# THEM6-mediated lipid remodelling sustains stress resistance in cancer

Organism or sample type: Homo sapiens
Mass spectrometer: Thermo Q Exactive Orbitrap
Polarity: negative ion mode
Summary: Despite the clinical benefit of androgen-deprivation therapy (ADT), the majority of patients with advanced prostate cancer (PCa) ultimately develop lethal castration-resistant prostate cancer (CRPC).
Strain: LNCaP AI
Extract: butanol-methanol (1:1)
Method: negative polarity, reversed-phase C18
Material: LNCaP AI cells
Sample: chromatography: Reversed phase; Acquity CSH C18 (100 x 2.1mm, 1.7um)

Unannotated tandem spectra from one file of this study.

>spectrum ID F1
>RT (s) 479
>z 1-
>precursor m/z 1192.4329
                 MZ  Relative intensity
           198.9181                 302
           216.9295                 304
           300.8662                1000
           318.8765                 886
           333.8918                  81
           336.8875                 521
           341.2433                  93
           496.2567                 100
           503.2325                  97
           551.7632                  76
          1175.2556                  85

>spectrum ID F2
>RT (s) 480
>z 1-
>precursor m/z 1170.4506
                 MZ  Relative intensity
            91.1207                  20
            96.9695                 322
           176.9358                  74
           194.9467                  37
           198.9182                 535
           216.9286                1000
           314.9040                 134
           424.9319                  22
           633.1776                  23
          1162.6497                  24

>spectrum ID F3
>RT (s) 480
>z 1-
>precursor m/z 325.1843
                 MZ  Relative intensity
            66.9385                   7
            83.8827                   7
            95.0749                   7
           112.9855                   8
           137.0646                   7
           183.0114                   9
           212.9982                   7
           241.8576                   7
           325.1849                1000

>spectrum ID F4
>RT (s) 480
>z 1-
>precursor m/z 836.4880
                 MZ  Relative intensity
            78.9588                  27
            96.9697                  23
           140.0120                  53
           152.9962                  72
           196.0379                  28
           255.2332                 494
           259.2430                  62
           283.2646                  89
           303.2333                1000
           452.2758                  96
           738.5103                 295

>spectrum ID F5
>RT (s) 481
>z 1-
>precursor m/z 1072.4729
                 MZ  Relative intensity
            78.9588                 222
            96.9696                 423
           102.1180                  29
           154.9089                  31
           176.9357                  34
           194.9466                  30
           198.9181                 700
           216.9285                1000
           216.9495                  36
           276.9560                  25
           296.8937                  33
           314.9051                  32
           337.1243                  29

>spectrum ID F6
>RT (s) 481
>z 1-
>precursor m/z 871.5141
                 MZ  Relative intensity
            76.0053                  27
            78.9582                  26
            96.9600                  67
           112.9856                  37
           152.9958                  47
           255.2340                 109
           279.2327                 115
           281.2489                1000
           282.2509                  32
           283.2646                  40
           305.2486                 194
           307.2635                 117
           316.9088                  33
           403.2615                  51
           456.2773                  31
           503.3200                  33
           541.8638                  33
           773.5389                 461

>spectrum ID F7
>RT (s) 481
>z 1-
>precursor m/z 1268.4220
                 MZ  Relative intensity
            90.8782                  43
            96.9696                 277
           151.8799                  39
           176.9361                  50
           198.9182                 323
           216.9286                1000
           251.9784                  40
           314.9064                 198
           426.7525                  44
           759.3936                  44
           760.3885                  45
           890.8322                  43
           900.3574                  47
           907.8145                  42

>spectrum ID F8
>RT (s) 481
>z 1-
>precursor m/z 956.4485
                 MZ  Relative intensity
            79.9159                  75
            96.9696                 192
           169.1348                  79
           198.9178                 148
           255.2342                 665
           259.2442                 129
           303.2330                1000
           317.3080                  89
           383.8397                  91
           395.0121                 104
           452.2763                  93
           524.6168                  85
           532.3480                  80
           542.2617                  78
           738.5062                 747
           858.4757                 190
           913.1823                 100
           949.2027                 112

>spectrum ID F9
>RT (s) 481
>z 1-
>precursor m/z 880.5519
                 MZ  Relative intensity
            78.9589                 323
            88.9257                  27
            96.9697                1000
           138.0962                  30
           138.8190                  28
           144.0171                  30
           171.1662                  34
           191.9004                  31
           218.9549                  34
           264.2618                  31
           300.0384                  30
           320.0569                  35
           367.7440                  29
           699.2415                  39
           754.7288                  41

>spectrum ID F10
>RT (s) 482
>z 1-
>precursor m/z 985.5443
                 MZ  Relative intensity
            71.9637                  73
            96.9601                 392
           101.1115                  72
           221.9398                  80
           223.0029                  83
           241.0127                 367
           283.2641                 521
           305.2493                 361
           463.2051                  85
           484.3570                  88
           887.5724                1000

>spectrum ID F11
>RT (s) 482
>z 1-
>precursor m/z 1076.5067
                 MZ  Relative intensity
            78.9589                 325
            96.9697                1000
           122.0445                  41
           139.1411                  41
           147.0978                  47
           176.9358                 221
           194.9465                 249
           303.2325                  99
           441.3450                  52
           738.5176                  53
           880.5474                 107

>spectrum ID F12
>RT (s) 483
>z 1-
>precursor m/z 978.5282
                 MZ  Relative intensity
            78.9587                 269
            96.9697                1000
           140.9644                  28
           176.9363                 148
           194.9466                  60
           256.1015                  33
           307.7411                  32
           338.1205                  28
           361.4316                  26
           542.9807                  30
           849.1752                  34

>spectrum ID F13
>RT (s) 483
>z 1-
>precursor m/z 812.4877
                 MZ  Relative intensity
            78.9587                 101
            96.9696                  46
           140.0122                  32
           152.9960                 161
           253.2175                 887
           281.2488                1000
           282.2528                  31
           307.2645                 138
           309.2808                  85
           417.2417                  53
           443.2551                  42
           445.2731                  32
           714.5103                 258
           715.5168                  28
           725.5173                  93

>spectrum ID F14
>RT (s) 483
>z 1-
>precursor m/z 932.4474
                 MZ  Relative intensity
            96.9697                 299
           118.9240                  55
           186.0511                  65
           198.9183                 100
           216.9284                  54
           253.2174                 820
           260.9165                  59
           281.2489                1000
           641.5467                  61
           714.5095                 351
           834.4714                 215

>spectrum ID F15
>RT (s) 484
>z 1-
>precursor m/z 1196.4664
                 MZ  Relative intensity
            96.9695                 378
           198.9177                 550
           216.9284                1000
           332.7417                  81
           350.7043                  87
           656.1568                  93

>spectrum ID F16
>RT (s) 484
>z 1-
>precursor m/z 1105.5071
                 MZ  Relative intensity
           161.9699                 109
           244.7747                 106
           283.2636                 227
           305.2475                 114
           354.7517                 101
           360.8188                  99
           593.1238                 101
           887.5699                1000

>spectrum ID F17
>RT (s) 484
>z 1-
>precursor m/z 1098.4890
                 MZ  Relative intensity
            78.9590                 190
            91.0316                  85
            95.9495                  99
            96.9694                 338
           151.0843                  93
           188.1142                  84
           198.9177                 596
           216.9285                1000
           321.9080                  84
           536.8046                 125
           648.0496                  96
           774.9524                 101
           946.3631                  86
          1034.6029                 107
          1078.3748                 104

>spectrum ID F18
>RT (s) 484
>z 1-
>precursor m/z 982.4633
                 MZ  Relative intensity
            69.9889                  89
            78.9591                 105
            96.9697                 339
           134.9427                  86
           176.0274                 101
           202.1703                  94
           281.2488                 362
           303.2336                1000
           329.2481                 105
           344.1202                 105
           370.1914                  93
           498.8943                 100
           764.5223                 644
           860.5196                 110
           884.4800                 164

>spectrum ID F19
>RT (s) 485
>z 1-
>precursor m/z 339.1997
                 MZ  Relative intensity
            57.3407                  19
            60.4352                  20
            64.9543                  24
            82.6157                  24
            91.3245                 146
           102.3113                  21
           106.1813                  31
           109.6257                  25
           125.2177                  30
           180.5891                  24
           256.3590                  26
           339.2002                1000

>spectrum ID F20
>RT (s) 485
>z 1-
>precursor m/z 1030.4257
                 MZ  Relative intensity
            96.9699                 220
           136.9156                 162
           198.9187                 173
           216.9283                 841
           248.2950                 160
           253.2175                 963
           281.2486                1000
           312.6817                 151
           429.9049                 203
           714.5136                 264
           834.4815                 767
           840.8297                 174

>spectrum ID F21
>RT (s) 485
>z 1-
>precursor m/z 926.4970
                 MZ  Relative intensity
            78.9588                 298
            96.9695                1000
           130.9362                  45
           176.9363                 124
           181.1875                  53
           194.9462                 118
           448.4991                  54

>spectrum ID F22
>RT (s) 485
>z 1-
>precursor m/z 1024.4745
                 MZ  Relative intensity
            78.9587                 146
            96.9695                1000
           176.9359                 145
           182.8758                  70
           194.9460                 153
           253.3092                  85
           327.1104                  77
           402.7281                  88
           621.1309                  84
           626.5994                  96

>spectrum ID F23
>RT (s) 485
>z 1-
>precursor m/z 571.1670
                 MZ  Relative intensity
           121.1187                  29
           216.8710                  30
           262.8007                  30
           276.1653                  34
           436.7971                  48
           473.1897                1000
           474.1896                  34
           491.2017                  41
           514.1966                  31

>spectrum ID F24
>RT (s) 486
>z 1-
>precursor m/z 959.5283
                 MZ  Relative intensity
            75.9840                  86
            96.9599                 420
           205.8469                  98
           241.0108                 147
           277.1927                  95
           279.2340                 238
           283.2632                 180
           376.6596                 107
           386.1703                  91
           419.2581                 118
           861.5502                1000

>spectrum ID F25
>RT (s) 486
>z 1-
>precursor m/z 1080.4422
                 MZ  Relative intensity
            78.9584                 125
            81.0673                  95
            96.9696                 457
           155.8314                  98
           198.9182                 210
           216.9290                 528
           281.2472                 481
           303.2344                1000
           307.9947                 112
           364.4218                 120
           764.5213                 891
           840.4320                 141
           862.5602                 254
           884.4946                 917

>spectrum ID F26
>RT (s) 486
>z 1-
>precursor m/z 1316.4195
                 MZ  Relative intensity
           104.9501                 190
           153.9444                 207
           198.9185                 221
           207.0962                 172
           300.8686                 367
           318.8765                1000
           323.2974                 229
           336.8884                 451
           409.7448                 192
           968.1653                 209

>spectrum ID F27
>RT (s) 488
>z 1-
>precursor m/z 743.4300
                 MZ  Relative intensity
            63.9406                 158
            78.9588                 183
            97.9474                 165
           152.9960                 905
           202.1281                 212
           227.2019                 367
           228.0665                 177
           253.2177                 970
           255.2331                1000
           279.2352                 271
           281.2494                 250
           282.3364                 203
           432.3690                 198
           467.5706                 228
           475.2869                 204
           535.8359                 232
           576.2299                 226
           645.4519                 875

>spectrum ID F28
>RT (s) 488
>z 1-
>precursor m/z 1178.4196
                 MZ  Relative intensity
           141.1217                 197
           198.9175                 244
           216.9286                 353
           303.2332                 319
           307.2417                 193
           429.3542                 211
           497.7668                 223
           592.0130                 260
           764.5280                 239
           884.4909                1000
          1089.9562                 262
          1127.4572                 245

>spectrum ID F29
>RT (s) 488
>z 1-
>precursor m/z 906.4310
                 MZ  Relative intensity
            63.9812                  64
            78.9586                  74
            96.9698                 269
           103.8732                  64
           125.0537                  60
           196.9344                  75
           253.2179                1000
           255.2325                 119
           269.7077                  70
           294.8634                  78
           371.1307                  79
           476.2238                  81
           505.6030                  72
           688.4928                 323
           808.4785                 141

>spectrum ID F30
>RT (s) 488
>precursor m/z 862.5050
                 MZ  Relative intensity
            78.9586                  88
            96.9696                  56
           140.0119                  54
           152.9960                 112
           223.0009                  57
           241.0119                 196
           259.2424                  65
           279.2333                 268
           280.2362                 156
           281.2489                 528
           283.2647                 241
           284.2678                 119
           297.0396                  30
           303.2332                1000
           304.2359                  51
           419.2584                  58
           420.2601                  43
           478.2929                  79
           582.3145                  32
           764.5263                 292

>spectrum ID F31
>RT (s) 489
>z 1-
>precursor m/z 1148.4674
                 MZ  Relative intensity
            92.8920                  87
            96.9695                1000
           176.9363                 384
           194.9475                 215
           196.0779                  93
           854.5282                 193
           858.5118                 115

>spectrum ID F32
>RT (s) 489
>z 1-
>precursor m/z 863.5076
                 MZ  Relative intensity
            64.9104                  29
            78.9586                 161
            96.9700                  52
           122.1369                  35
           140.0121                  32
           147.1191                  32
           152.9955                 172
           223.0024                  76
           241.0121                 263
           242.0159                  59
           259.2430                  48
           260.2446                  54
           279.2336                 170
           280.2368                 209
           281.2486                 787
           282.2523                 328
           283.2654                 331
           284.2690                 132
           285.2723                  37
           303.2010                  56
           303.2337                1000
           304.2362                 679
           478.2947                  67
           764.8721                  40
           765.5278                 490

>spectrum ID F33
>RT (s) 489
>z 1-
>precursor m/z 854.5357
                 MZ  Relative intensity
            78.9588                 276
            96.9696                1000
           279.2332                  44

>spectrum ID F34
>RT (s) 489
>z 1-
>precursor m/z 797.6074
                 MZ  Relative intensity
           224.0700                  35
           241.2175                 376
           288.2927                1000
           289.2962                  34
           466.2928                  36
           737.5858                 192

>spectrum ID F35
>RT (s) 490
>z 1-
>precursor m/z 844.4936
                 MZ  Relative intensity
            71.0268                  37
            78.9588                  43
            96.9697                  63
           115.8905                  41
           238.8718                  46
           283.2427                 408
           327.2334                1000
           418.2737                  83
           436.2859                 386
           572.1442                  47
           637.4335                  53
           746.5109                 458

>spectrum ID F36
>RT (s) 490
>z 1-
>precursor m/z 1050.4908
                 MZ  Relative intensity
            78.9588                 314
            96.9696                1000
           176.9362                 199
           194.9463                 184
           415.7833                  20
           430.3084                  24
           452.9134                  26
           702.0374                  22
           793.1026                  28
           854.5401                  42
           855.7132                  22
          1004.4807                  24

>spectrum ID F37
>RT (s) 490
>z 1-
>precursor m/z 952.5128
                 MZ  Relative intensity
            78.9586                 293
            96.9696                1000
           176.9362                 195
           194.9467                 126

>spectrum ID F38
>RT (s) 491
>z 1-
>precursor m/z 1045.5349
                 MZ  Relative intensity
            78.9588                 351
            96.9696                1000
           176.9360                 199
           194.9471                 182
           273.7278                  39
           309.0879                  39
           618.1311                  41
           849.5815                 144
           959.3310                  47

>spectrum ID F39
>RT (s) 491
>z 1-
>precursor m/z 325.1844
                 MZ  Relative intensity
           112.9860                   8
           183.0125                  15
           216.0083                   8
           325.1846                1000

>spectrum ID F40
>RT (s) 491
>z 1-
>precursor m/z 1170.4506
                 MZ  Relative intensity
            87.8673                  52
            96.9695                 450
           165.1684                  53
           167.8501                  49
           194.9460                  64
           198.9181                 553
           200.8540                  62
           216.9283                1000
           223.9803                  55
           314.9050                 114
           542.8907                  60
           898.9748                  57

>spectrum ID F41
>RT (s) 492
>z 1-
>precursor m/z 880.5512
                 MZ  Relative intensity
            78.9588                 335
            96.9696                1000

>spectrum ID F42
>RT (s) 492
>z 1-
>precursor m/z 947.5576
                 MZ  Relative intensity
            67.0641                  26
            78.9588                 267
            96.9696                1000
           115.1167                  29
           121.0534                  31
           138.8271                  30
           176.9364                 185
           181.9416                  31
           190.9269                  35
           194.9469                  62
           536.8360                  39
           541.4278                  35
           543.5691                  32
           611.9766                  35
           633.8328                  37
           849.5799                  62

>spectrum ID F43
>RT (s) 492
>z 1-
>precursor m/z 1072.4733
                 MZ  Relative intensity
            78.9587                 324
            96.9697                 423
           102.8634                  73
           156.0216                  81
           198.9179                 889
           216.9287                1000
           401.6914                 106
           461.8956                  78
           612.3221                  88
           658.3908                  92
           900.0534                 104
          1026.6364                  90

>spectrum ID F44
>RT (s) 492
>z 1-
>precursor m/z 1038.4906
                 MZ  Relative intensity
            78.9587                 247
            96.9695                1000
           170.8882                  41
           176.9360                 280
           194.9462                 171
           542.0847                  50
           828.5022                  53
           842.5318                 104

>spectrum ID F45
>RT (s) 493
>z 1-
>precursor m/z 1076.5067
                 MZ  Relative intensity
            77.0193                  23
            78.9588                 385
            96.9696                1000
           120.1473                  23
           163.9748                  24
           176.9224                  25
           176.9360                 190
           194.9462                 182
           365.2688                  25
           463.1107                  23
           880.5404                 161
           935.0869                  25

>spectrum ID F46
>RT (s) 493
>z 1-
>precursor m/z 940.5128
                 MZ  Relative intensity
            78.9587                 250
            84.8895                  34
            96.9696                1000
           114.0532                  31
           166.8071                  34
           176.9362                 224
           194.9465                 175
           547.1628                  41
           820.5089                  39
           839.0928                  38

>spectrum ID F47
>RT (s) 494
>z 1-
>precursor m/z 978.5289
                 MZ  Relative intensity
            78.9587                 283
            96.9696                1000
           176.9360                 148
           194.9467                 106
           220.1355                  24
           267.8174                  22
           345.1344                  28
           622.9384                  23
           880.5464                  28

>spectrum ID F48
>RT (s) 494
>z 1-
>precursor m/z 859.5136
                 MZ  Relative intensity
            59.9673                  29
            94.9976                  30
            96.9600                  77
           152.9957                 120
           171.0079                  50
           255.2323                 381
           269.2479                 230
           281.2490                 689
           295.2645                1000
           475.0121                  33
           522.4838                  38
           528.0023                  38
           761.5346                 806

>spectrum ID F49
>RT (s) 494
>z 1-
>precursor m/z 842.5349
                 MZ  Relative intensity
            78.9588                 245
            96.9696                1000
           476.9712                  20
           783.3945                  21

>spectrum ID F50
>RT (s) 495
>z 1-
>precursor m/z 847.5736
                 MZ  Relative intensity
           137.0177                 109
           193.9316                 100
           215.0146                 109
           219.8686                 108
           241.0117                 110
           281.2496                 171
           307.2636                 633
           377.2471                 241
           446.6770                 116
           847.5780                1000

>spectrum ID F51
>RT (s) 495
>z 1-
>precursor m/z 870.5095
                 MZ  Relative intensity
            72.8788                  77
            82.9626                  69
            96.9696                  90
           140.9270                  64
           172.8056                  72
           206.9929                  79
           283.2427                 522
           327.2329                1000
           444.2913                 129
           462.2976                 338
           724.7041                  84
           772.5303                 604
           773.5182                  96
